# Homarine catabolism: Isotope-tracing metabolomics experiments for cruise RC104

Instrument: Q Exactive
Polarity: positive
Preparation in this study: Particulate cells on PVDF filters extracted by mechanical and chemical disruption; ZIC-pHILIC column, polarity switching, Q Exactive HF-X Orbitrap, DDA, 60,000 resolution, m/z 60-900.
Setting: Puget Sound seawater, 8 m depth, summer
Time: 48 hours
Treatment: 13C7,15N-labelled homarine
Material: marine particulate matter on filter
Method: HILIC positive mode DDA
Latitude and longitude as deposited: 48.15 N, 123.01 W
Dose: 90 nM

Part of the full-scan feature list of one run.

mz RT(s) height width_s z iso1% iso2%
304.937 1086 1.1e4 126 - - -
179.064 1086 9.7e3 47 - - -
86.084 1089 1.4e4 110 - - -
145.097 1089 8.7e3 63 - - -
178.963 1090 9.1e3 14 - - -
168.050 1093 9.7e3 19 - - -
117.102 1096 9.6e3 179 - - -
123.394 1098 1.1e4 27 - - -
184.075 1098 9.2e3 39 - - -
497.918 1102 9.5e3 103 - - -
198.009 1103 2.8e4 29 - - -
183.032 1103 1.2e4 253 - - -
103.087 1105 1.9e4 12 - - -
355.368 1106 9.8e3 14 - - -
148.116 1108 1.4e4 34 - - -
203.006 1108 1.4e4 279 - - -
498.914 1108 1.2e4 62 - - -
130.086 1109 8.1e4 40 - - -
148.112 1109 1.3e4 21 - - -
210.109 1111 1.5e4 34 - - -
156.077 1112 3.1e4 212 - - -
115.060 1112 1.3e4 7 - - -
251.135 1112 1.1e4 39 - - -
257.153 1112 8.6e3 30 - - -
198.009 1114 2.9e4 26 - - -
203.993 1114 1.5e4 84 - - -
89.060 1114 9.8e3 79 - - -
209.075 1114 9.5e3 39 - - -
123.394 1115 1.0e4 27 - - -
128.071 1118 3.7e4 46 - - -
99.092 1119 1.4e4 40 - - -
512.895 1119 1.0e4 267 - - -
543.941 1119 9.6e3 130 - - -
390.939 1121 1.2e4 62 - - -
191.103 1121 1.1e4 27 - - -
184.037 1121 8.7e3 20 - - -
123.049 1122 3.1e4 33 - - -
164.080 1122 1.3e4 33 - - -
255.097 1122 1.2e4 91 - - -
247.165 1122 1.0e4 88 - - -
416.978 1122 9.7e3 182 - - -
178.082 1122 8.9e3 32 - - -
123.065 1125 9.8e3 234 - - -
222.952 1126 1.0e4 43 - - -
434.929 1126 9.3e3 41 - - -
214.109 1128 1.3e4 18 - - -
229.199 1128 1.1e4 110 - - -
83.018 1132 8.7e3 59 - - -
284.197 1133 1.9e4 117 - - -
223.021 1135 1.4e4 134 - - -
142.048 1136 1.7e4 53 - - -
226.053 1136 9.1e3 32 - - -
237.001 1138 1.3e4 75 - - -
243.207 1138 9.0e3 44 - - -
194.084 1139 4.7e4 253 - - -
198.009 1139 2.6e4 16 - - -
68.050 1141 8.8e3 66 - - -
453.974 1144 1.1e4 80 - - -
223.050 1144 8.6e3 48 - - -
101.035 1146 9.9e3 96 - - -
89.060 1148 1.1e4 92 - - -
156.982 1149 2.4e4 19 - - -
161.050 1149 9.7e3 82 - - -
214.069 1151 1.1e4 11 - - -
95.086 1152 1.0e4 413 - - -
148.112 1154 1.2e4 117 - - -
142.048 1155 1.6e4 26 - - -
164.080 1155 1.4e4 19 - - -
112.087 1156 2.2e4 51 - - -
497.918 1156 1.0e4 143 - - -
125.047 1156 9.9e3 116 - - -
194.084 1158 4.1e4 8 - - -
176.122 1159 6.1e4 47 1 10 -
198.009 1159 3.5e4 23 - - -
244.934 1159 1.1e4 94 - - -
123.049 1161 3.4e4 17 - - -
129.114 1161 3.1e4 40 - - -
214.109 1162 1.2e4 19 - - -
181.163 1162 1.0e4 33 - - -
130.097 1164 7.1e4 49 - - -
176.116 1166 3.7e4 44 - - -
123.032 1166 3.4e4 39 - - -
145.108 1166 2.8e4 83 - - -
219.109 1166 1.9e4 36 - - -
123.394 1166 1.2e4 38 - - -
173.103 1166 1.2e4 37 - - -
238.115 1168 2.3e4 44 - - -
215.145 1168 9.4e3 50 - - -
184.075 1168 9.0e3 40 - - -
144.031 1168 8.8e3 60 - - -
156.982 1169 2.5e4 9 - - -
158.092 1171 1.1e4 36 - - -
257.153 1172 9.8e3 60 - - -
197.101 1172 9.6e3 31 - - -
184.075 1175 1.1e4 20 - - -
345.915 1175 9.6e3 72 - - -
142.048 1178 1.4e4 10 - - -
146.092 1178 9.4e3 40 - - -
156.982 1179 1.9e4 14 - - -
123.016 1179 9.6e3 10 - - -
180.073 1179 9.4e3 18 - - -
168.050 1181 9.5e3 40 - - -
165.064 1183 4.3e4 96 - - -
226.180 1183 9.3e3 57 - - -
198.009 1185 3.0e4 24 - - -
525.893 1186 9.4e3 21 - - -
498.914 1188 1.0e4 62 - - -
102.536 1189 1.4e4 74 - - -
137.056 1191 9.1e3 137 - - -
197.972 1192 9.9e3 193 - - -
119.040 1194 5.6e4 140 - - -
198.009 1194 2.7e4 17 - - -
77.039 1194 1.5e4 57 - - -
156.983 1195 2.2e4 19 - - -
123.394 1195 1.2e4 42 - - -
142.048 1196 1.4e4 7 - - -
390.939 1196 1.2e4 136 - - -
254.999 1196 1.1e4 26 - - -
253.965 1198 3.2e4 418 - - -
254.965 1198 1.1e4 93 - - -
229.950 1198 9.6e3 187 - - -
434.929 1199 9.7e3 63 - - -
308.990 1201 9.1e3 72 - - -
320.109 1202 1.2e4 85 - - -
179.054 1202 1.1e4 50 - - -
142.048 1206 1.7e4 16 - - -
283.954 1206 9.0e3 146 - - -
104.049 1209 9.8e3 14 - - -
198.001 1212 1.1e4 32 - - -
319.114 1212 9.1e3 86 - - -
163.075 1212 9.0e3 46 - - -
273.253 1216 1.4e4 300 - - -
156.982 1218 2.0e4 10 - - -
241.010 1221 9.0e3 60 - - -
274.998 1222 9.1e3 82 - - -
105.074 1222 9.0e3 162 - - -
239.985 1224 3.7e4 402 - - -
177.054 1224 2.2e4 267 - - -
524.896 1224 1.0e4 31 - - -
329.964 1224 1.0e4 138 - - -
416.978 1225 1.1e4 45 - - -
396.093 1225 9.5e3 22 - - -
153.050 1227 9.8e3 192 - - -
180.073 1228 8.9e3 42 - - -
81.521 1232 9.6e3 24 - - -
215.145 1234 9.4e3 7 - - -
252.144 1234 9.2e3 42 - - -
178.963 1234 8.7e3 19 - - -
115.060 1235 9.7e3 16 - - -
156.982 1237 2.1e4 32 - - -
179.054 1237 8.9e3 104 - - -
142.048 1238 1.6e4 13 - - -
438.997 1238 1.4e4 60 - - -
216.005 1239 9.6e3 91 - - -
84.012 1241 5.4e4 180 - - -
236.074 1241 1.9e4 134 - - -
188.923 1241 9.5e3 30 - - -
104.049 1242 8.8e3 13 - - -
201.001 1242 8.7e3 72 - - -
158.165 1244 1.1e4 159 - - -
368.957 1244 1.0e4 42 - - -
142.048 1245 1.6e4 7 - - -
200.045 1245 8.8e3 14 - - -
99.988 1249 9.9e3 130 - - -
150.027 1251 1.2e4 23 - - -
123.394 1251 1.0e4 26 - - -
224.987 1251 9.8e3 153 - - -
416.977 1251 9.6e3 67 - - -
304.936 1251 9.4e3 45 - - -
319.114 1253 9.1e3 37 - - -
142.004 1254 1.0e4 56 - - -
165.064 1255 4.1e4 23 - - -
295.978 1255 9.8e3 52 - - -
226.180 1255 9.8e3 114 - - -
345.915 1255 9.2e3 143 - - -
125.107 1258 9.1e3 46 - - -
156.983 1261 2.1e4 16 - - -
142.048 1262 1.6e4 17 - - -
304.937 1262 8.6e3 6 - - -
167.043 1265 9.9e3 89 - - -
104.049 1267 8.8e3 10 - - -
123.394 1268 1.3e4 25 - - -
199.169 1269 1.2e4 125 - - -
319.114 1271 1.0e4 47 - - -
77.039 1272 1.3e4 81 - - -
167.106 1272 8.9e3 33 - - -
156.982 1274 2.3e4 15 - - -
543.941 1274 9.0e3 56 - - -
237.954 1274 9.0e3 23 - - -
165.064 1275 4.1e4 17 - - -
142.048 1275 1.7e4 25 - - -
434.929 1275 9.4e3 60 - - -
198.009 1281 3.1e4 63 - - -
230.084 1281 9.3e3 61 - - -
166.113 1284 1.1e4 65 - - -
112.087 1284 9.7e3 77 - - -
215.145 1284 9.6e3 8 - - -
512.894 1284 8.9e3 94 - - -
339.264 1285 7.1e4 463 - - -
119.040 1288 7.1e4 120 - - -
